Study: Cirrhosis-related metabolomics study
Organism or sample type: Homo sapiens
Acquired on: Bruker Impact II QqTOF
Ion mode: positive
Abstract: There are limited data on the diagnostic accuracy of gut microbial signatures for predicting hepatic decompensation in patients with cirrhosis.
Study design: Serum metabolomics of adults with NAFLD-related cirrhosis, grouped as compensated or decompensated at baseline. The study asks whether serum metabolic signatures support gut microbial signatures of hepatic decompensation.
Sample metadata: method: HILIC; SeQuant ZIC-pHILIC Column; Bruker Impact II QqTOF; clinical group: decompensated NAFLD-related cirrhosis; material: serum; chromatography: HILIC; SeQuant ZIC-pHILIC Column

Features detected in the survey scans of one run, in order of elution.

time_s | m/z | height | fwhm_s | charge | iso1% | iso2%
1907 | 213.147 | 4.7e2 | 11 | - | - | -
1907 | 426.214 | 4.3e2 | 6 | - | - | -
1908 | 211.169 | 5.7e2 | 14 | - | - | -
1909 | 168.076 | 5.5e2 | 5 | - | - | -
1911 | 255.232 | 7.8e2 | 13 | - | - | -
1911 | 419.315 | 5.8e2 | 17 | - | - | -
1911 | 136.062 | 7.7e2 | 71 | - | - | -
1911 | 364.047 | 6.7e2 | 23 | - | - | -
1912 | 297.278 | 7.7e2 | 49 | - | - | -
1912 | 239.148 | 6.8e2 | 21 | - | - | -
1912 | 128.082 | 7.7e2 | 25 | - | - | -
1912 | 344.228 | 6.7e2 | 14 | - | - | -
1912 | 137.072 | 5.3e2 | 25 | - | - | -
1912 | 561.315 | 4.8e2 | 5 | - | - | -
1913 | 432.281 | 4.9e2 | 9 | - | - | -
1913 | 115.087 | 4.4e2 | 13 | - | - | -
1915 | 311.200 | 1.6e3 | 64 | - | - | -
1916 | 682.481 | 5.1e2 | 16 | - | - | -
1916 | 200.165 | 4.8e2 | 13 | - | - | -
1918 | 89.060 | 5.4e2 | 7 | - | - | -
1919 | 102.128 | 7.9e2 | 63 | - | - | -
1919 | 368.067 | 6.9e2 | 20 | - | - | -
1919 | 345.205 | 6.7e2 | 36 | - | - | -
1920 | 117.091 | 6.4e2 | 8 | - | - | -
1921 | 152.082 | 6.6e2 | 37 | - | - | -
1921 | 561.309 | 4.7e2 | 11 | - | - | -
1921 | 229.197 | 7.7e2 | 6 | - | - | -
1924 | 166.098 | 4.0e2 | 13 | - | - | -
1925 | 432.279 | 6.5e2 | 10 | - | - | -
1925 | 144.983 | 5.7e2 | 14 | - | - | -
1926 | 146.082 | 7.5e2 | 48 | - | - | -
1926 | 210.087 | 6.9e2 | 49 | - | - | -
1927 | 376.343 | 6.6e2 | 18 | - | - | -
1927 | 325.308 | 6.5e2 | 6 | - | - | -
1927 | 696.933 | 5.8e2 | 7 | - | - | -
1927 | 255.231 | 5.7e2 | 23 | - | - | -
1928 | 239.146 | 7.7e2 | 6 | - | - | -
1928 | 682.487 | 5.7e2 | 10 | - | - | -
1929 | 124.087 | 7.8e2 | 29 | - | - | -
1929 | 203.092 | 7.5e2 | 16 | - | - | -
1930 | 126.055 | 6.9e2 | 72 | - | - | -
1930 | 113.060 | 6.9e2 | 46 | - | - | -
1930 | 664.455 | 6.6e2 | 38 | - | - | -
1931 | 147.114 | 6.0e2 | 35 | - | - | -
1931 | 229.198 | 5.4e2 | 16 | - | - | -
1932 | 155.106 | 5.5e2 | 13 | - | - | -
1932 | 137.071 | 5.2e2 | 11 | - | - | -
1932 | 433.237 | 6.9e2 | 8 | - | - | -
1933 | 723.934 | 6.7e2 | 35 | - | - | -
1934 | 154.061 | 9.9e2 | 32 | - | - | -
1935 | 416.215 | 1.2e3 | 44 | - | - | -
1935 | 344.227 | 6.3e2 | 15 | - | - | -
1935 | 388.254 | 5.7e2 | 5 | - | - | -
1935 | 561.312 | 4.3e2 | 7 | - | - | -
1937 | 113.071 | 5.9e2 | 9 | - | - | -
1937 | 109.076 | 9.3e2 | 46 | - | - | -
1937 | 73.065 | 7.0e2 | 13 | - | - | -
1937 | 297.241 | 6.3e2 | 48 | - | - | -
1937 | 110.061 | 4.0e2 | 8 | - | - | -
1938 | 347.196 | 7.2e2 | 29 | - | - | -
1938 | 325.308 | 5.1e2 | 8 | - | - | -
1939 | 168.074 | 6.5e2 | 12 | - | - | -
1939 | 251.986 | 5.3e2 | 11 | - | - | -
1939 | 240.053 | 4.6e2 | 15 | - | - | -
1940 | 119.087 | 7.0e2 | 14 | - | - | -
1940 | 419.315 | 6.0e2 | 6 | - | - | -
1940 | 200.165 | 5.5e2 | 5 | - | - | -
1940 | 382.081 | 4.3e2 | 13 | - | - | -
1941 | 269.246 | 7.4e2 | 32 | - | - | -
1943 | 628.375 | 7.4e2 | 130 | - | - | -
1944 | 723.941 | 6.5e2 | 15 | - | - | -
1947 | 391.284 | 5.0e2 | 13 | - | - | -
1947 | 181.073 | 4.5e2 | 13 | - | - | -
1947 | 433.241 | 9.1e2 | 20 | - | - | -
1948 | 344.223 | 7.0e2 | 14 | - | - | -
1948 | 153.066 | 6.3e2 | 29 | - | - | -
1950 | 255.233 | 9.2e2 | 10 | - | - | -
1950 | 696.931 | 5.8e2 | 14 | - | - | -
1951 | 115.087 | 7.0e2 | 32 | - | - | -
1951 | 364.046 | 7.1e2 | 75 | - | - | -
1951 | 159.066 | 6.7e2 | 27 | - | - | -
1951 | 152.082 | 6.2e2 | 16 | - | - | -
1951 | 283.264 | 5.3e2 | 7 | - | - | -
1951 | 251.987 | 5.1e2 | 6 | - | - | -
1954 | 376.341 | 6.4e2 | 22 | - | - | -
1954 | 232.090 | 4.8e2 | 8 | - | - | -
1954 | 340.035 | 6.7e2 | 104 | - | - | -
1954 | 347.195 | 5.3e2 | 12 | - | - | -
1957 | 403.092 | 8.8e2 | 24 | - | - | -
1957 | 124.040 | 8.6e2 | 23 | - | - | -
1957 | 251.185 | 7.8e2 | 37 | - | - | -
1957 | 628.381 | 5.9e2 | 16 | - | - | -
1957 | 419.317 | 5.5e2 | 15 | - | - | -
1957 | 210.087 | 9.5e2 | 69 | - | - | -
1961 | 239.149 | 6.8e2 | 23 | - | - | -
1963 | 147.113 | 8.0e2 | 38 | - | - | -
1963 | 315.229 | 7.6e2 | 11 | - | - | -
1963 | 269.212 | 4.4e2 | 7 | - | - | -
1965 | 388.254 | 5.7e2 | 15 | - | - | -
1965 | 255.231 | 5.5e2 | 6 | - | - | -
